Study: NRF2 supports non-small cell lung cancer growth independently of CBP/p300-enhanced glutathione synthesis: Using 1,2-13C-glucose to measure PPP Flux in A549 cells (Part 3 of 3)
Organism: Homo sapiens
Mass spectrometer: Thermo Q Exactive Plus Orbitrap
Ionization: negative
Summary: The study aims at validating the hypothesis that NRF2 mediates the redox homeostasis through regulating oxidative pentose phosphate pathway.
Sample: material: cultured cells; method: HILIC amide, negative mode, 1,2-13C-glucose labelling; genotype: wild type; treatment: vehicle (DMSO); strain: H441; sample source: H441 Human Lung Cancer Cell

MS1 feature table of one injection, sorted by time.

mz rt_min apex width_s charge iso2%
309.205 0.97 6.9e5 2 - -
119.975 0.97 6.1e5 1 - -
395.701 0.97 5.6e5 3 - -
310.733 0.97 3.4e5 4 - -
404.667 0.97 3.3e5 3 - -
123.901 0.98 3.2e6 5 - -
294.800 0.98 2.9e6 5 1 46
147.946 0.98 2.6e6 7 1 -
292.802 0.98 2.3e6 4 1 -
437.803 0.98 7.8e5 4 1 34
346.872 0.98 7.6e5 11 - -
312.731 0.98 7.2e5 3 - -
213.022 0.98 6.3e5 3 - -
435.805 0.98 5.7e5 4 - -
314.729 0.98 5.7e5 3 - -
393.703 0.98 4.7e5 2 - -
207.865 0.98 3.4e6 5 - -
236.879 0.98 2.0e6 5 1 93
426.839 0.98 1.2e6 7 1 81
323.190 0.98 7.2e5 2 1 -
105.954 0.98 6.8e5 7 - -
240.876 0.98 4.0e5 5 - -
383.733 0.98 3.6e5 4 - -
119.034 0.98 3.5e5 26 - -
126.904 0.99 3.3e6 2 - -
473.218 0.99 1.8e6 3 1 10
207.012 0.99 4.9e5 4 - -
437.196 0.99 4.3e5 3 1 -
202.108 0.99 4.1e5 4 - -
327.810 0.99 3.4e5 4 - -
91.029 0.99 9.7e5 3 - -
213.186 0.99 4.3e5 6 - -
181.991 1.00 9.9e5 4 - -
562.371 1.00 3.3e5 3 - -
199.170 1.00 7.3e5 4 1 -
179.034 1.00 5.5e5 4 - -
198.113 1.00 5.0e5 3 - -
185.027 1.00 6.3e5 4 - -
61.987 1.01 4.3e6 4 - -
127.000 1.01 1.1e6 12 - -
